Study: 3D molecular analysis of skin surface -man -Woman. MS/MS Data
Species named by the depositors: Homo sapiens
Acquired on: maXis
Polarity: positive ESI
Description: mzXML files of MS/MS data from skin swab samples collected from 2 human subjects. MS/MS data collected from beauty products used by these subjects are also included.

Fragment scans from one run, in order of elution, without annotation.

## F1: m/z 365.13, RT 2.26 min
365.14 100
365.05 14
363.26 12
319.66 12
341.24 12
252.36 12
280.48 12
349.34 11
294.24 10
337.21 10
305.16 10
365.19 10
125.06 9
214.14 8
319.40 8
365.09 8
220.43 8
339.10 8

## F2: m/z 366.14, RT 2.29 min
366.14 100
79.64 94
223.98 81
322.21 77
183.02 71
295.78 69
270.68 58
327.68 56
125.99 48
321.21 48
366.09 42
230.06 29
247.07 23

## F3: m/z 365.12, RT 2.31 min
365.13 100
157.86 16
305.25 15
121.10 14
327.11 14
148.25 14
363.34 13
169.84 12
131.00 11
253.95 11
298.87 10
245.00 10
304.26 10
363.12 10

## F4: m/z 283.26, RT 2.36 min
243.23 100
283.17 63
258.08 60
266.03 58
221.90 55
77.73 52
131.00 51
174.97 51
93.07 47
247.24 47
281.15 47
223.20 46
179.07 42
199.98 42
207.14 42
263.23 42
267.15 40
283.26 40

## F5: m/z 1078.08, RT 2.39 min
157.08 100
289.19 53
277.70 50
135.06 39
519.20 38
845.20 35
858.18 30
807.05 29
315.16 28
970.65 26
1038.97 26
383.13 25
681.08 24
602.78 20
374.84 19
838.02 18
707.61 5

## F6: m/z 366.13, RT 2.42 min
366.14 100
252.99 81
132.99 62
142.08 59
142.10 58
243.48 48
222.95 46
309.08 43
312.05 43
282.00 42
289.94 41
305.15 38
236.11 36
257.44 36
346.49 17
365.96 12
248.35 7

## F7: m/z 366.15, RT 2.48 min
323.56 100
366.14 81
366.17 81
267.54 76
306.09 76
134.64 73
361.37 62
319.20 59
328.05 59
304.26 52
362.93 52
358.98 48
361.17 46
339.23 40
359.56 37
362.55 37
300.18 35
363.70 19

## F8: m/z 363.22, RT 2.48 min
341.23 100
164.08 95
169.49 93
287.90 93
295.18 91
305.24 89
232.07 86
147.49 84
318.82 77
129.86 73
145.88 73
363.28 55
314.40 48
163.08 45
251.26 32
299.12 32
330.86 27

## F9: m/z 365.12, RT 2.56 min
365.14 100
213.94 10
217.18 9
283.18 8
331.03 8
345.51 8
107.08 8
242.39 8
321.21 7
279.15 7
326.82 7
358.30 7
363.07 7
196.22 7
358.16 7
359.25 7
327.06 7
177.08 6

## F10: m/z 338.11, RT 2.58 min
338.11 100
316.16 34
297.11 32
113.98 32
195.42 30
81.94 28
165.05 27
211.03 27
278.83 26
296.14 25
305.58 25
321.89 23
306.27 22
257.12 20
331.21 20
114.10 19
338.37 18
338.34 14

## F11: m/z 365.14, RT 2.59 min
365.13 100
303.51 18
363.15 18
365.18 17
363.27 16
102.29 15
356.13 11
148.76 9
173.09 9
234.69 9
147.10 8
184.20 7
365.24 3

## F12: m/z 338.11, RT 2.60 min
338.11 100
272.84 66
312.24 59
211.13 53
189.15 47
338.35 47
271.94 45
302.90 44
318.16 44
201.17 43
192.99 40
318.02 39
331.22 38
312.19 34
217.91 27
338.04 27
322.89 9
324.14 9

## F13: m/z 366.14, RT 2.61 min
366.14 100
320.19 47
249.15 45
319.89 43
183.68 41
313.18 39
253.11 39
321.22 36
317.19 35
96.47 34
147.35 32
149.33 30
179.67 30
212.00 30
319.28 29
364.21 29
339.93 25
290.61 18

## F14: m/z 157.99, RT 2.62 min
141.96 100
125.00 58
139.75 58
158.01 35
98.58 30
103.25 17
129.09 14

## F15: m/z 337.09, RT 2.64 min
337.10 100
303.63 11
223.16 9
318.65 9
319.19 8
337.28 8
125.06 7
258.25 7
293.90 7
299.05 7
232.04 6
320.29 6
110.08 5
305.72 5
265.49 4
335.22 4

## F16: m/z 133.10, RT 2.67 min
113.96 100
97.93 25
99.51 24
94.49 3
128.98 3

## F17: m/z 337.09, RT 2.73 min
337.10 100
98.96 15
209.01 14
248.46 14
335.20 14
195.12 13
252.95 12
257.46 11
271.02 11
235.97 11
135.08 10
309.94 10
335.06 10
155.19 10
335.15 10
277.22 9
337.19 9
290.92 9

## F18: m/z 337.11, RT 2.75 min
337.10 100
335.39 10
181.38 10
335.25 10
335.18 9
333.22 9
255.17 9
242.90 8
337.19 8
296.23 8
289.92 8
333.15 7
87.52 7
106.96 7
321.31 7
337.16 7
178.04 6
201.71 6

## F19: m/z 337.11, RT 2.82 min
337.10 100
189.30 20
83.75 18
185.86 17
321.21 17
156.03 17
335.16 17
75.76 15
146.25 15
335.27 14
337.32 14
335.21 13
319.30 11
265.88 10
335.07 10
313.04 9
313.79 9
332.49 8

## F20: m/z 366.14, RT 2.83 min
366.14 100
137.49 52
321.23 49
161.02 44
366.10 44
338.55 40
349.20 34
307.26 32
325.13 31
153.66 29
328.34 24
84.53 21
228.83 16
235.26 13
321.07 13
363.65 12
364.24 12

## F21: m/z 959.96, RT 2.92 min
959.97 100
495.21 47
350.80 42
858.38 42
392.77 41
421.91 41
304.83 39
756.55 39
812.34 37
940.98 37
828.92 36
789.99 33
872.01 33
498.94 32
646.85 32
958.00 29
944.91 28
814.03 25

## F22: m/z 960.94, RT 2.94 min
703.74 100
337.09 90
872.36 80
929.97 78
958.03 78
479.15 76
506.58 76
867.59 76
527.95 74
880.65 74
879.84 69
526.96 59
841.44 55
885.03 53
957.97 51
961.01 49
958.47 35
656.91 20

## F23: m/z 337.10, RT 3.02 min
337.11 100
114.09 16
276.81 10
294.59 10
255.11 9
335.25 9
301.96 8
189.04 7
191.17 7
291.32 5
337.25 4
336.90 3

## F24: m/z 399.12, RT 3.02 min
319.17 100
280.56 32
365.18 30
280.03 28
212.40 26
155.05 25
357.66 23
152.02 21
397.31 15
359.22 13
305.32 13
321.40 13
358.91 12
377.98 11
325.40 6

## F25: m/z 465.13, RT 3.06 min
465.14 100
356.89 13
317.16 12
232.00 12
379.47 10
356.42 9
463.46 9
165.04 8
308.03 8
381.94 8
256.85 8
465.51 8
209.06 8
343.72 8
465.30 7
198.34 7
465.00 7
379.81 7

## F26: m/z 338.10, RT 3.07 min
338.11 100
150.63 80
338.20 78
301.11 77
245.00 73
165.25 70
276.05 70
336.59 68
235.77 67
280.21 67
281.19 63
321.25 58
243.68 42
337.92 35

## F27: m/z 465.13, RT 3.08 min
465.14 100
294.06 12
165.03 11
250.18 11
180.10 9
451.04 9
160.48 8
193.13 8
372.24 8
232.42 7
294.11 7
350.74 7
464.87 7
243.24 7
283.11 6
346.18 6
222.75 6
285.12 6

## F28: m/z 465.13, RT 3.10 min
465.14 100
345.19 12
151.04 5
142.94 5
314.86 5
447.90 5
416.62 5
212.92 4
392.45 4
287.15 4
361.18 4
362.18 4
195.07 4
209.08 4
425.06 4
452.03 4
165.05 4
257.14 4

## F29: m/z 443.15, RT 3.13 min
363.20 100
186.93 41
362.13 40
443.32 39
93.97 31
410.24 31
346.37 31
318.13 29
308.20 29
344.93 27
363.08 26
295.19 24
337.06 23
364.20 18
358.73 17
192.13 14
100.31 13
358.19 13

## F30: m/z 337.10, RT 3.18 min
337.10 100
168.74 17
277.63 14
79.27 12
300.85 12
311.15 9
315.17 9
145.52 9
142.13 8
337.36 8
268.12 7
258.07 6
293.89 6
295.15 3
334.21 3
189.79 1

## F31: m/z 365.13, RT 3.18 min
365.14 100
353.66 24
135.01 16
105.07 14
191.45 14
322.08 14
138.63 14
170.84 13
304.82 13
364.84 12
330.92 11
294.17 11
322.16 9
363.28 9
230.94 5
105.14 3

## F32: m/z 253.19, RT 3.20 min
253.19 100
137.09 20
236.16 20
198.94 19
207.11 18
87.66 15
163.91 14
199.91 14
207.14 14
118.06 13
133.09 13
197.03 13
208.15 13
215.04 12
144.94 10
187.99 10
251.12 6

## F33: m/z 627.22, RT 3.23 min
627.23 100
431.53 58
235.88 46
397.62 46
463.26 44
391.20 42
579.48 42
611.17 42
352.00 37
540.98 35
529.93 34
525.30 29
583.21 29
623.91 29
583.99 28
627.28 26
487.17 23
368.76 19

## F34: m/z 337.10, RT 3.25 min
337.10 100
308.10 12
252.83 12
337.03 12
256.90 11
319.02 10
313.20 10
265.18 10
95.07 10
277.21 9
297.92 9
266.01 9
281.05 8
279.02 7
335.25 7
337.19 7
321.82 7
309.15 6

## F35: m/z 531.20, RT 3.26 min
451.25 100
452.25 68
271.80 48
519.00 40
103.95 35
511.53 33
463.13 28
467.99 27
500.08 26
418.85 24
483.22 24
453.24 22
520.04 21
337.11 18
489.14 18
458.57 17
460.15 17
468.61 16

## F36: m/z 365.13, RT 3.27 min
365.13 100
157.95 19
302.44 16
363.20 14
365.31 13
365.46 13
124.99 12
300.88 12
285.66 11
157.27 10
138.90 9
335.26 9
340.20 8
121.13 8
359.25 8
124.27 6
253.66 6
365.25 3

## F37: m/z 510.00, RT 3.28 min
429.27 100
430.28 41
456.05 36
488.25 33
337.11 32
120.13 31
103.07 30
380.97 27
501.01 27
133.09 26
321.84 24
496.09 24
147.11 23
371.41 22
250.00 22
422.79 17
456.92 17
462.88 16

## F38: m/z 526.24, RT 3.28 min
446.29 100
511.99 38
211.00 33
443.27 32
253.21 31
429.27 31
363.42 29
463.00 29
337.13 28
416.06 27
309.98 26
438.97 26
509.22 26
451.24 25
430.29 24
235.38 19
523.99 19
133.08 18

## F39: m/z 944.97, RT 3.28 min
944.98 100
909.26 56
367.16 47
656.41 43
428.85 40
941.01 40
820.65 37
661.72 33
942.90 32
458.10 31
340.16 27
539.14 27
565.95 27
496.11 25
923.00 25
812.23 24
862.38 24
922.00 24

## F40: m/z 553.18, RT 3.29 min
553.19 100
456.10 11
239.09 10
304.96 9
263.91 9
453.25 9
467.88 9
527.01 9
511.10 9
507.50 8
365.15 8
453.06 8
485.00 8
368.94 7
491.03 7
518.99 7
552.79 7
347.98 7

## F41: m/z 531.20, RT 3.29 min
451.25 100
452.25 37
430.26 36
143.09 31
318.90 31
518.99 29
474.46 28
436.62 28
337.12 23
516.37 23
196.00 22
447.34 22
510.71 22
365.14 21
442.98 21
305.88 20
324.95 20
453.26 20

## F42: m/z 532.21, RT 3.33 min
451.25 100
510.49 46
245.91 44
365.14 42
478.82 42
487.94 41
509.99 40
427.83 36
493.30 34
466.89 31
197.08 29
453.27 28
485.12 28
279.16 27
466.03 24
511.50 24
138.95 24
532.36 22

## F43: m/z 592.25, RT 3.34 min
495.28 100
496.29 48
575.23 32
173.08 27
406.95 26
511.25 26
368.89 25
220.07 24
345.23 22
203.00 21
366.00 21
324.63 20
497.30 20
592.22 19
556.86 19
561.79 19
402.14 17
483.66 16

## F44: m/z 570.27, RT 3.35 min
490.32 100
316.93 35
366.94 35
542.26 32
539.50 31
526.97 29
492.32 28
510.08 27
312.06 26
473.30 26
104.09 25
568.29 25
514.64 23
177.11 22
491.50 22
518.44 21
490.00 21
491.32 20

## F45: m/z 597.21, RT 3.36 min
597.22 100
477.28 28
313.20 18
125.21 17
403.14 16
531.93 16
495.29 14
301.17 13
579.05 13
482.81 13
193.04 12
345.06 12
389.09 12
389.21 12
461.94 12
229.86 12
498.31 12
221.07 12

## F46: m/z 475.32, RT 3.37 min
475.33 100
361.15 37
286.06 36
227.89 35
442.12 35
179.00 30
473.44 29
94.60 27
210.07 27
377.85 24
323.23 23
363.24 22
167.44 22
353.12 22
96.32 21
347.09 19
369.02 9
202.18 4

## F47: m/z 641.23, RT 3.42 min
641.24 100
521.29 30
522.31 20
283.12 17
481.13 16
521.34 15
356.18 15
169.08 15
621.11 15
417.20 14
477.27 14
539.31 14
457.18 13
330.91 13
332.84 13
380.64 12
556.51 12
287.14 12

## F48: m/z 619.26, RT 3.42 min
539.30 100
307.84 35
501.01 35
597.02 34
540.30 31
196.13 29
541.30 24
261.99 23
287.20 22
581.03 22
538.20 21
265.82 17
135.00 17
528.60 13
548.63 7
549.39 7
539.90 7

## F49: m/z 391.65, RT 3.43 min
340.18 100
325.17 74
178.66 72
133.03 69
377.31 69
391.65 57
311.17 49
222.15 48
257.11 45
334.15 45
197.60 37
196.13 32
312.93 31
391.32 17

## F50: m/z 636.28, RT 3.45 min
539.30 100
540.30 30
486.14 22
409.25 20
540.35 19
556.29 18
403.22 18
194.90 17
112.99 17
452.59 17
541.30 16
595.18 16
197.08 16
292.84 14
493.80 14
594.24 14
385.98 13
619.27 13

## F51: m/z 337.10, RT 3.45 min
337.10 100
131.88 21
248.40 19
268.91 19
145.49 18
293.92 17
321.56 17
336.84 15
309.94 13
322.21 13
327.49 13
335.09 10
337.34 9
334.51 4
207.39 2

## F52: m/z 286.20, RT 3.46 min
286.20 100
268.19 96
225.15 89
250.18 33
113.97 26
239.16 21
169.09 21
184.01 20
225.01 20
248.02 20
286.15 20
84.50 20
198.82 19
112.06 19
144.11 18
197.01 18
248.45 18
286.27 18

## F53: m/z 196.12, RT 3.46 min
196.13 100
101.25 53
94.94 46
101.14 24

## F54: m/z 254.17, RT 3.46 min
254.18 100
226.05 27
212.06 27
237.17 26
84.86 26
124.12 25
140.86 24
208.17 23
126.99 23
196.13 22
149.12 21
151.11 21
135.07 20
199.17 19
169.09 19
193.01 17
219.21 17
236.16 17

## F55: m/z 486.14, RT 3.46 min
486.14 100
435.17 43
484.14 31
435.68 29
395.23 25
406.22 21
413.18 19
483.14 19
190.45 18
407.21 18
436.16 17
435.67 17
445.16 17
464.28 17
373.17 17
373.91 17
419.99 17
483.65 17

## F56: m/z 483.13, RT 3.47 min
435.16 100
483.13 67
384.21 51
435.18 39
435.68 39
432.65 35
346.18 32
480.13 32
238.86 30
87.74 29
424.17 29
413.10 28
384.71 28
421.13 26
424.67 26
483.20 26
106.03 25
385.20 25

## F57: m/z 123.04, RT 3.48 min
123.04 100
105.03 40
90.68 37
110.16 26

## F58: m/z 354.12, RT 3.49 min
354.13 100
303.66 41
232.43 33
277.20 30
354.19 28
311.17 27
253.18 26
303.15 25
77.41 25
275.06 24
305.17 24
259.03 23
220.03 22
353.88 22
354.04 22
215.02 21
197.08 19
352.13 19

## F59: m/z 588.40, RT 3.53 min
588.42 100
543.29 30
530.69 27
566.51 24
588.50 22
293.51 22
344.22 22
260.82 22
262.65 21
576.98 21
518.52 21
308.31 20
379.02 20
493.33 20
411.45 19
475.31 17
198.06 17
465.86 17

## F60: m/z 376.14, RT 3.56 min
376.14 100
373.29 41
281.23 32
374.21 31
74.85 30
361.08 21
374.28 20
306.89 14
355.18 14
371.86 14
376.38 10
346.05 8
376.31 6
154.30 4

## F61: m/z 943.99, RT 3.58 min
944.00 100
275.74 28
944.10 27
943.89 25
791.46 24
769.47 22
436.90 20
515.46 19
861.33 17
883.60 16
936.24 16
737.88 16
880.95 16
820.80 15
927.16 13
850.26 13
670.92 12
474.98 10

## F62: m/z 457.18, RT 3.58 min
457.18 100
406.21 39
456.90 29
407.23 28
337.09 27
454.17 27
255.15 26
454.68 26
406.72 24
325.78 24
319.21 23
457.27 23
415.76 22
207.00 21
455.13 21
417.20 20
413.30 19
372.87 18

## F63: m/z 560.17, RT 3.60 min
520.21 100
523.21 74
560.16 60
512.23 48
557.66 43
466.87 43
469.77 43
530.69 40
480.78 35
363.86 34
509.20 34
449.09 33
518.74 33
472.26 32
473.26 31
308.19 30
541.50 30
558.15 30

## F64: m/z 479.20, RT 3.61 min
479.20 100
428.23 60
283.04 19
184.80 18
436.21 17
428.73 14
440.26 13
188.60 13
158.94 12
429.23 12
342.85 12
476.20 12
477.63 12
477.68 11
304.97 11
401.05 11
429.51 11
406.75 10

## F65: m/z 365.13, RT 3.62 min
365.13 100
133.09 16
121.03 13
198.06 12
363.18 11
363.13 11
188.61 10
341.11 10
302.85 9
363.22 9
361.74 8
217.11 6
179.11 6
365.19 4
365.31 4
160.52 3
214.27 3

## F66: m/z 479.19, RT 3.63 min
479.20 100
428.23 39
392.63 24
439.25 22
428.74 21
476.68 21
479.45 21
476.19 21
364.59 20
439.75 20
459.24 20
429.21 19
435.28 19
261.14 18
175.03 18
190.92 17
468.48 17
111.30 17

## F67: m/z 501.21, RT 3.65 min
501.21 100
450.24 20
316.69 15
452.24 13
450.74 12
401.69 12
467.23 12
498.70 12
393.78 12
498.21 11
424.03 11
428.70 11
480.03 10
498.26 10
451.24 9
426.87 9
456.34 9
481.90 9

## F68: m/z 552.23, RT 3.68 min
472.28 100
472.79 70
473.28 55
526.99 41
510.51 31
218.15 28
160.99 25
538.48 25
527.49 24
331.20 23
123.67 22
343.21 22
375.23 22
474.29 22
517.20 21
302.11 21
295.12 20
512.75 20

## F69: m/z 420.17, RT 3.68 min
420.17 100
419.81 84
418.15 51
257.74 43
369.20 43
389.15 42
287.97 39
385.83 39
318.92 37
359.26 37
137.05 36
371.82 36
420.22 36
149.03 34
394.46 34
282.93 33
299.20 33
306.92 33

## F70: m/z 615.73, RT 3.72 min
567.25 100
516.28 44
567.75 43
538.79 43
568.24 43
615.71 29
564.24 29
568.75 25
538.30 24
516.79 22
556.24 21
352.75 20
558.23 19
566.26 19
575.22 18
498.90 17
536.32 17
557.78 17

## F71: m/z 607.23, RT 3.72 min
516.27 100
567.25 89
567.75 86
524.83 73
527.31 62
516.80 57
564.73 54
568.27 54
551.33 48
510.30 46
567.57 45
517.77 44
564.76 44
518.88 43
605.19 43
553.10 42
267.15 41
364.21 41

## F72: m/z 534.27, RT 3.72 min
494.28 100
365.54 54
492.29 54
494.77 52
188.04 51
495.26 50
251.07 47
250.09 44
373.88 42
491.78 41
534.13 41
511.02 39
268.12 37
498.74 37
499.31 37
461.30 36
118.34 35
112.18 34

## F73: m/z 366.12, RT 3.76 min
366.14 100
366.14 100
319.10 54
318.03 53
322.68 38
228.99 37
220.48 25
274.08 24
337.78 22
337.45 16
338.83 14
336.26 12
291.39 4

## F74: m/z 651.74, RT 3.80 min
571.83 100
571.32 97
608.76 62
560.81 62
611.77 53
568.86 47
611.28 46
612.30 42
651.76 41
600.28 35
572.32 35
618.74 34
353.15 31
560.31 31
569.39 31
648.24 31
546.28 30
337.10 29
